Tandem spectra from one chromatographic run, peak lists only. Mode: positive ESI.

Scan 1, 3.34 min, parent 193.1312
**s [above 40% of base peak]** 116.9772 132.9687 135.0443 150.9802 160.9650 164.9799 178.9724
**m [10-40%]** 72.9369 84.9598 90.9477 103.9382 105.9570 146.9677 147.9658 148.9639 165.0078 165.9768 193.1322

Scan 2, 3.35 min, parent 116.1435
**s [above 40% of base peak]** 84.9596
**m [10-40%]** 102.9701 116.1432
**w [below 10%]** 56.9650 70.0650 71.9518 74.0963 88.0759

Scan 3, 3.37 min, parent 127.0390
**s [above 40% of base peak]** 113.0188
**m [10-40%]** 99.0034
**w [below 10%]** 57.0446 80.9923 81.0331 81.0694 82.0646 84.9947 95.0085 97.0067 99.0433 109.0276 109.0649 111.0230

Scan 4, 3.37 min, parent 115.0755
**s [above 40% of base peak]** 55.0180 69.0696 70.0648 87.0437 88.0755 97.0286 97.0639
**m [10-40%]** 64.9278 69.0334 74.0968 83.0487 84.0441 87.0542 87.0914 97.0853

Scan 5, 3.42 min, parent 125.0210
**s [above 40% of base peak]** 111.0233
**m [10-40%]** 88.9526 93.0132 97.0074
**w [below 10%]** 74.9307 84.0814 92.9009 97.0289 97.0644 97.0766 106.9634

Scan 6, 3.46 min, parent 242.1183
**s [above 40% of base peak]** 183.9121 201.9223 227.9376
**m [10-40%]** 84.9596 141.1067 151.0918 179.0858 196.9199 197.0957 203.9381 214.9323 219.9321 225.0894 229.9171
**w [below 10%]** 55.9348 207.0810 209.9299 213.9232

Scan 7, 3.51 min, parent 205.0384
**s [above 40% of base peak]** 190.9958
**m [10-40%]** 84.9595 133.0167 145.9663 163.0026 163.9768 177.0428 177.9562 191.9702
**w [below 10%]** 144.9901 151.0282 159.9446 172.9475 172.9838 175.0013 176.9807 186.9991 195.0543

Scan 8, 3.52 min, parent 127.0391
**s [above 40% of base peak]** 113.0187
**m [10-40%]** 99.0031
**w [below 10%]** 57.0444 78.9966 80.9924 81.0329 81.0694 82.0646 84.0432 93.0124 95.0078 97.0065 109.0275 111.0228 113.0452

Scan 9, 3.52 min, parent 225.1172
**s [above 40% of base peak]** 179.1114 225.1158
**m [10-40%]** 162.0846
**w [below 10%]** 84.9593 88.9326 134.0903 136.0693 140.8629 161.0757 161.1020 179.0847 179.1472 180.1178 181.9176 194.9617 208.0888 210.9531 222.0909

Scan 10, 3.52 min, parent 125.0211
**s [above 40% of base peak]** 111.0231
**m [10-40%]** 88.9523 93.0123 97.0077
**w [below 10%]** 55.0549 74.9308 78.9969 84.0802 97.0648 97.0773 106.9621

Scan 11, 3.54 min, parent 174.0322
**s [above 40% of base peak]** 160.0139
**m [10-40%]** 131.9817 132.0806 159.0149 161.0102
**w [below 10%]** 80.9448 81.9450 98.9593 114.9641 116.9659 117.9663 118.0654 118.9630 130.9817 131.9534 132.9787 145.9976 157.9977

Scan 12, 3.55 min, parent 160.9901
**s [above 40% of base peak]** 146.9933 159.0136
**m [10-40%]** 80.9448 84.9594 92.9497 96.9376 98.9590 114.9479 115.0147 116.9652 118.9641 129.0316 130.9815 132.9557 132.9772 144.9980 146.9731 147.0229

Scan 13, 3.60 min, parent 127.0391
**s [above 40% of base peak]** 113.0189
**m [10-40%]** 99.0031
**w [below 10%]** 57.0448 78.9968 80.9922 81.0333 81.0689 82.0644 93.0129 95.0082 97.0064 100.0754 109.0277 109.0631 111.0238 125.0395

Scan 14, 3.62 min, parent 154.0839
**s [above 40% of base peak]** 113.0188 141.0131
**m [10-40%]** 84.9597 85.9630 90.9033 90.9476 99.0032 122.0574 140.9398
**w [below 10%]** 71.9517 72.9372 86.9541 102.9702 103.9741 104.9634 108.9585 122.9283 123.0029

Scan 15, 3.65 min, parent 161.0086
**s [above 40% of base peak]** 146.9940 159.0135 161.0099
**m [10-40%]** 84.9595 92.9501 96.9376 98.9590 101.0793 114.9480 115.0144 116.9652 118.9650 129.0317 130.9819 132.9558 132.9811 146.9733 147.0234

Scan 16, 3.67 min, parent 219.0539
**s [above 40% of base peak]** 205.0111
**m [10-40%]** 84.9597 172.9496 175.0008 186.9986 190.9956 202.0401
**w [below 10%]** 56.9650 133.0177 154.9406 173.0130 184.0260 190.9576 191.0599 203.1425 204.9667 206.0132 206.9787

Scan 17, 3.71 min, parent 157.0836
**s [above 40% of base peak]** 88.9524
**m [10-40%]** 84.9596 92.9003 92.9496 106.9634 112.9657 114.9709 128.9861 142.9371 143.0009
**w [below 10%]** 97.0647 102.9705 115.9701 120.9799 124.9731 129.9859 139.0758 144.0014

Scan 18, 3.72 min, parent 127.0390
**s [above 40% of base peak]** 113.0188
**m [10-40%]** 99.0032
**w [below 10%]** 57.0445 71.0482 80.9922 81.0326 81.0695 82.0645 93.0127 95.0082 97.0066 100.0745 109.0274 110.0227 111.0017 111.0222 113.0456 125.0375

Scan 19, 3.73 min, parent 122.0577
**s [above 40% of base peak]** 79.0544 95.0497 105.0329 122.0599
**m [10-40%]** 71.9520 98.1260 105.0700 107.9696

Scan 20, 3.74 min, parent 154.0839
**s [above 40% of base peak]** 113.0189 141.0130
**m [10-40%]** 84.9597 85.9632 90.9031 90.9476 99.0032 140.9402
**w [below 10%]** 71.9518 86.9542 95.0085 102.9704 104.9629 106.9432 108.9587 122.9288 123.0033 154.0855

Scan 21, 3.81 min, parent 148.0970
**s [above 40% of base peak]** 84.9596
**m [10-40%]** 102.9699 111.0231
**w [below 10%]** 78.9967 88.0757 88.9525 93.0128 97.0075 106.9920 120.9802 121.0076 121.0266 125.0025 139.0175 148.0954

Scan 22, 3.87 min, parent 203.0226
**s [above 40% of base peak]** 189.0026
**m [10-40%]** 170.9911 174.9878 185.0069
**w [below 10%]** 56.9649 70.9806 84.9595 86.0966 110.9753 128.9854 132.1011 144.9961 145.0190 146.9966 156.9785 158.9892 173.0024 193.0032

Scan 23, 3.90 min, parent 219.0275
**s [above 40% of base peak]** 205.0112
**m [10-40%]** 172.9493 175.0015 186.9965 190.9956
**w [below 10%]** 84.9593 136.9296 154.9404 156.9911 158.9985 172.9844 173.0135 186.9641 187.0324 190.9570 191.0574 203.1421 206.9796

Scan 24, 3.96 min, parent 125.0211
**s [above 40% of base peak]** 111.0232
**m [10-40%]** 88.9526 93.0127 97.0074
**w [below 10%]** 78.9966 79.0538 92.9495 97.0637 106.9627 108.0441

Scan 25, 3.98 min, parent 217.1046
**s [above 40% of base peak]** 217.1046
**m [10-40%]** 185.0090 203.0172
**w [below 10%]** 84.9594 129.0694 141.0222 154.9946 160.9181 167.0019 170.9884 173.0056 183.9127 184.9719 186.9683 188.9238 189.0012 199.0229 202.9633

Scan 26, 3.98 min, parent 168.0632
**s [above 40% of base peak]** 84.9597 85.9631 90.9477 104.9632 108.9588
**m [10-40%]** 71.9295 72.9371 86.9542 102.9475 102.9700 105.9350 106.9432 122.9737 123.9449 125.9612 132.9586 149.9594 150.9688

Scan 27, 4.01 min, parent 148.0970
**s [above 40% of base peak]** 84.9596
**m [10-40%]** 102.9700
**w [below 10%]** 88.0758 88.9522 97.0076 106.9916 111.0232 120.9806 121.0088 121.0265 125.0027 139.0176 148.0933

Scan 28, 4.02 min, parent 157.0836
**s [above 40% of base peak]** 88.9524
**m [10-40%]** 84.9596 92.9494 106.9629 112.9658 128.9863 142.9375 143.0011
**w [below 10%]** 74.9306 92.8999 102.9697 114.9710 115.9703 120.9791 124.9273 124.9747 129.9857 144.0004

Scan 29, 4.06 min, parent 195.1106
**s [above 40% of base peak]** 84.9597 105.9348 149.9610
**m [10-40%]** 102.9701 123.9454 148.9757 163.0030 167.9715
**w [below 10%]** 71.9293 72.9371 89.9399 90.9476 107.9499 117.9342 134.9948 135.0966 144.9928 163.9764

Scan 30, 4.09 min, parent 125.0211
**s [above 40% of base peak]** 111.0233
**m [10-40%]** 88.9525 97.0078
**w [below 10%]** 78.9975 92.9503 93.0131 97.0284 97.0646

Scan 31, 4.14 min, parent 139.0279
**s [above 40% of base peak]** 74.0964 84.9597
**m [10-40%]** 88.9525 102.9703 111.0233 114.0898
**w [below 10%]** 96.0784 97.0073 97.0646 106.9629 112.9656 120.9809 125.0389

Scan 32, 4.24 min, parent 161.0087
**s [above 40% of base peak]** 96.9374 132.9568 146.9938 159.0135 161.0101
**m [10-40%]** 80.9454 92.9502 98.9590 103.9380 114.9480 115.0143 116.9651 127.0354 129.0304 130.9819 132.9805 146.9731 147.0220

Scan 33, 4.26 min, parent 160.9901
**s [above 40% of base peak]** 96.9376 132.9568 146.9940 159.0137
**m [10-40%]** 80.9452 92.9496 98.9591 114.9485 115.0147 116.9656 118.9648 127.0347 129.0311 130.9814 132.9812 144.9983 146.9733 147.0232

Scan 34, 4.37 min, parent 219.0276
**s [above 40% of base peak]** 205.0102
**m [10-40%]** 172.9494 175.0010 186.9936 187.0342 190.9955
**w [below 10%]** 84.9595 154.9406 156.9912 169.0173 172.9842 173.0140 176.9798 190.9575 191.0592 203.1422 204.9667 206.9788

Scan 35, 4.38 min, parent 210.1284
**s [above 40% of base peak]** 150.0849 192.0953 193.1015
**m [10-40%]** 149.0789 151.0910 191.0892
**w [below 10%]** 122.0901 136.1060 137.1119 147.0990 148.1055 149.1114 163.1167 164.1240 173.0787 174.0841 194.1048 210.1283

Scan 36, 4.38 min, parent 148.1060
**s [above 40% of base peak]** 148.1056
**m [10-40%]** 84.9596 121.0825
**w [below 10%]** 88.0759 97.0074 102.9699 106.9914 111.0229 120.0915 120.9808 121.0288 125.0024 146.0917

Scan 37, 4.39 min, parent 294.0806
**s [above 40% of base peak]** 265.0794 266.0856
**m [10-40%]** 283.0899 284.0960
**w [below 10%]** 56.9650 84.9597 178.0476 179.0538 196.0582 197.0643 219.0736 220.0803 221.0906 247.0690 248.0764 248.9008 267.0883 294.0798

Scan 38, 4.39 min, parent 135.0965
**s [above 40% of base peak]** 84.9596 135.0966
**w [below 10%]** 102.9701 120.0758 121.0822

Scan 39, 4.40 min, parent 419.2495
**s [above 40% of base peak]** 192.0953 193.1014 210.1282
**m [10-40%]** 150.0851 191.0889
**w [below 10%]** 122.0900 137.1116 147.0992 148.1059 149.0788 149.1099 150.0587 151.0912 163.1168 164.1233 173.0784 194.1053 211.1318

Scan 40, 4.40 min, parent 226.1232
**s [above 40% of base peak]** 179.1114 180.1177 226.1231
**m [10-40%]** 134.0901 162.0838 163.0903
**w [below 10%]** 133.0838 135.0631 135.0958 136.0690 137.0745 151.0885 161.0778 161.1041 162.1055 181.1248 208.0862 209.0961

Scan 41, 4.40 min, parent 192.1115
**s [above 40% of base peak]** 150.0849
**m [10-40%]** 122.0900 148.1056 151.0907
**w [below 10%]** 123.0961 145.0842 146.0900 147.0974 149.1116 173.0790 174.0847

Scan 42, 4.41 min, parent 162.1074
**s [above 40% of base peak]** 84.9596 135.0985 162.1088
**m [10-40%]** 102.9690 136.1057
**w [below 10%]** 70.9418 88.9522 98.9869 116.9976 120.9790 132.0775 133.0838 134.0912 135.0092 144.0778 145.0837 146.0905 148.9730

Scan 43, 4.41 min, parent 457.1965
**s [above 40% of base peak]** 265.0790 266.0853
**m [10-40%]** 248.0742 267.0911 283.0895 284.0961 411.1676 438.1569 439.1608 455.1832
**w [below 10%]** 178.0477 219.0734 220.0794 221.0882 247.0676 285.1024 321.0916 412.1717

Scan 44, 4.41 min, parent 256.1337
**s [above 40% of base peak]** 150.0849 151.0914
**m [10-40%]** 124.0908 135.0962 162.1080 208.1125 225.1155 242.9286
**w [below 10%]** 84.9595 125.0996 152.0963 153.0947 180.1189 196.9212 206.0980 209.1190 214.9336 224.1065

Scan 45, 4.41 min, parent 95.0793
**s [above 40% of base peak]** 95.0785
**m [10-40%]** 67.0547
**w [below 10%]** 68.0573 69.0637 93.0688

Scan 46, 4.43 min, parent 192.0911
**s [above 40% of base peak]** 151.0908
**m [10-40%]** 123.0961 149.1114
**w [below 10%]** 122.0888 146.0907 147.0961 148.1033 150.0857 152.0943 173.0793 174.0844 175.0897

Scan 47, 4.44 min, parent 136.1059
**s [above 40% of base peak]** 136.1057
**w [below 10%]** 72.9374 74.9531 84.9591 85.9627 86.9544 91.0537 103.8718 104.9636 118.0713 119.0704 120.0756 121.0829 122.9150

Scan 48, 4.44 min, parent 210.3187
**s [above 40% of base peak]** 150.0849 192.0955 193.1014
**m [10-40%]** 148.1063 149.0793 151.0901 191.0885
**w [below 10%]** 122.0896 123.0951 147.0984 149.1125 163.1161 164.1233 173.0805 193.1406 194.1050 206.0864

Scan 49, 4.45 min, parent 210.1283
**s [above 40% of base peak]** 150.0849 192.0954 193.1013
**m [10-40%]** 149.0789 151.0911 191.0889
**w [below 10%]** 122.0895 136.1053 148.1048 149.1071 158.1063 163.1166 164.1224 192.1365 210.1288

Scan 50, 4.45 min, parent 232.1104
**s [above 40% of base peak]** 232.1104
**m [10-40%]** 183.9111 215.0863
**w [below 10%]** 58.9204 84.9596 96.0060 97.0119 169.0181 174.1291 186.0808 187.0294 187.0888 201.9230 213.9612 214.0784 217.9548 218.9492

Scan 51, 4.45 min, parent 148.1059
**s [above 40% of base peak]** 84.9595 148.1055
**w [below 10%]** 78.9969 88.0751 88.9524 97.0073 102.9701 106.9918 111.0232 120.0753 121.0086 121.0285 121.0827 125.0025 139.0177

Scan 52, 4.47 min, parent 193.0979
**s [above 40% of base peak]** 84.9597
**m [10-40%]** 102.9702 135.0441 148.9755 151.0909 152.0941 163.0030
**w [below 10%]** 103.9391 120.9803 134.9954 135.0964 144.9932 147.9657 150.0859 150.1160 163.0911 165.9765 166.9863

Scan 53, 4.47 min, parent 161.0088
**s [above 40% of base peak]** 96.9377 132.9570 146.9930 159.0134 161.0101
**m [10-40%]** 80.9455 92.9500 98.9585 114.9483 115.0147 116.9654 127.0344 129.0312 130.9816 132.9810 133.0652 146.9729 147.0213

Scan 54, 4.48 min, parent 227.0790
**s [above 40% of base peak]** 90.9764 227.0823
**m [10-40%]** 84.9595 96.0053 183.9111 184.9695 201.9219 203.9355 210.0516 212.9620
**w [below 10%]** 158.9641 168.9246 182.0597 186.9347 213.0040 213.9215 219.8512

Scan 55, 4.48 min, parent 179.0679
**s [above 40% of base peak]** 104.9630 179.0642
**m [10-40%]** 72.9370 74.9525 84.9596 90.9476 118.9429 119.0183 122.9738 132.9587 136.9535 147.0210 147.9651 150.9679 159.0131
**w [below 10%]** 103.9395 146.9940 164.9486

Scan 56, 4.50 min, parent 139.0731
**s [above 40% of base peak]** 74.0964 84.9596 88.9525
**m [10-40%]** 102.9699 111.0234 114.0886 139.0759
**w [below 10%]** 96.0783 97.0080 97.0645 106.9631 112.9662 120.9806 124.9733 125.0390

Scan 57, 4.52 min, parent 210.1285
**s [above 40% of base peak]** 150.0849 192.0953 193.1014
**m [10-40%]** 149.0788 151.0909 191.0891
**w [below 10%]** 122.0899 136.1054 137.1127 147.0991 148.1060 149.1108 163.1158 164.1242 173.0772 174.0847 193.1419 194.1065

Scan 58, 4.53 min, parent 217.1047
**s [above 40% of base peak]** 217.1046
**m [10-40%]** 185.0079 203.0175
**w [below 10%]** 84.9593 86.0964 104.0702 129.0705 144.9967 154.9948 157.0825 160.9158 173.0067 173.0805 186.9684 189.0002 199.0223 202.9650 204.0198

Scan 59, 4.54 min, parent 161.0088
**s [above 40% of base peak]** 132.9574 146.9932 159.0134 161.0101
**m [10-40%]** 80.9451 92.9495 96.9377 98.9587 114.9484 115.0146 116.9651 127.0340 129.0310 130.9814 132.9802 144.9975 146.9729 147.0223

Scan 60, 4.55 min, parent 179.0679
**s [above 40% of base peak]** 104.9633 179.0644
**m [10-40%]** 72.9370 74.9531 84.9598 90.9477 103.9391 118.9429 119.0182 122.9741 132.9584 132.9701 136.9525 147.0215 147.9657 150.9676 159.0143
**w [below 10%]** 146.9937

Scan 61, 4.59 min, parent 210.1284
**s [above 40% of base peak]** 150.0849 192.0955 193.1013
**m [10-40%]** 149.0786 151.0912 191.0891
**w [below 10%]** 84.9591 122.0900 136.1052 145.9662 147.0990 148.1061 149.1110 150.9686 151.0404 163.1174 163.9767 164.1245

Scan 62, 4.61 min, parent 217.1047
**s [above 40% of base peak]** 203.0182 217.1046
**m [10-40%]** 185.0092
**w [below 10%]** 56.9650 84.9596 129.0714 141.0216 154.9954 159.0327 170.9892 173.0062 186.9717 188.9237 189.0015 198.9867 199.0229 202.9641 204.0177

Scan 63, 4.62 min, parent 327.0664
**s [above 40% of base peak]** 213.0079 327.0656
**m [10-40%]** 98.9840
**w [below 10%]** 174.9917 194.9967 214.0103 223.0018 227.0233 251.0012

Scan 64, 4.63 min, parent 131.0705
**s [above 40% of base peak]** 84.9595
**m [10-40%]** 54.9467 68.9422 70.9415 86.0958 88.0751 88.9523 99.9345 102.9690 104.0492 117.9455 120.9797
**w [below 10%]** 55.9457 86.9482 118.9433

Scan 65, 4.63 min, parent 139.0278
**s [above 40% of base peak]** 74.0964 84.9597 88.9525
**m [10-40%]** 102.9702 111.0230
**w [below 10%]** 65.9090 90.9524 93.0127 93.0698 97.0653 106.9633 114.0888 120.9816 124.9744 125.0392

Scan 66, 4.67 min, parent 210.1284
**s [above 40% of base peak]** 150.0850 192.0959 193.1014
**m [10-40%]** 149.0794 151.0910 191.0893
**w [below 10%]** 84.9597 122.0908 145.9662 148.1055 149.1104 149.9619 150.9694 151.0386 163.1172 163.9777 164.1241 177.9669

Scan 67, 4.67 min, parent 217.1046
**s [above 40% of base peak]** 203.0176 217.1043
**m [10-40%]** 185.0077
**w [below 10%]** 84.9590 141.0213 144.9962 154.9952 159.0326 170.9137 170.9917 173.0068 174.9859 184.9730 188.9242 189.0006 199.0216 202.9640 204.0206

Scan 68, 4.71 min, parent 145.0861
**s [above 40% of base peak]** 84.9596
**m [10-40%]** 98.9864 102.9701 116.9972 135.0078
**w [below 10%]** 56.9648 71.9518 85.0279 85.9632 99.0440 120.9801 130.9821 135.0296

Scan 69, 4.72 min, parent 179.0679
**s [above 40% of base peak]** 179.0669
**m [10-40%]** 72.9373 74.9527 84.9595 90.9476 104.9632 118.9428 119.0174 122.9738 132.9591 136.9534 147.9659 150.9683 159.0132
**w [below 10%]** 103.9398 146.9942 147.0193 164.9484

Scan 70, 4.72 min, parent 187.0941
**s [above 40% of base peak]** 172.9919 187.0935
**m [10-40%]** 80.9449 116.9659 144.9971 159.9845
**w [below 10%]** 88.0215 98.9554 108.9591 113.0189 130.9816 131.9533 140.9402 141.0133 144.9606 146.9756 154.9852 173.9935

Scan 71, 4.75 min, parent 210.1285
**s [above 40% of base peak]** 150.0849 192.0957 193.1011
**m [10-40%]** 145.9659 149.0795 151.0909 163.9745 191.0888
**w [below 10%]** 84.9599 132.9592 148.1062 149.1092 149.9618 150.9696 151.0379 163.1164 177.9665 177.9948

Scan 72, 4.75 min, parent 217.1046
**s [above 40% of base peak]** 203.0168 217.1042
**m [10-40%]** 185.0076
**w [below 10%]** 84.9592 139.0061 154.9948 157.0180 160.9161 170.9138 170.9897 173.0047 175.0275 183.9096 186.9684 188.9220 189.0018 199.0212 202.9639

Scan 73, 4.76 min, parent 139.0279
**s [above 40% of base peak]** 74.0965 84.9597 88.9525
**m [10-40%]** 102.9702 111.0231 114.0891
**w [below 10%]** 57.0098 90.9521 96.0778 97.0074 97.0647 106.9634 112.9660 120.9809 125.0395

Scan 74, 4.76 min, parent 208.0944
**s [above 40% of base peak]** 208.0942
**m [10-40%]** 84.9597 163.0027
**w [below 10%]** 98.9864 102.9700 116.9968 131.0009 144.9944 147.9659 149.0124 149.0593 162.9597 177.0078 179.9570 181.0118 191.0906 192.0952 193.9733

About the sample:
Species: Mus musculus
Mass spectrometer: Q Exactive HF
Sample: material: pancreatic islets
Study: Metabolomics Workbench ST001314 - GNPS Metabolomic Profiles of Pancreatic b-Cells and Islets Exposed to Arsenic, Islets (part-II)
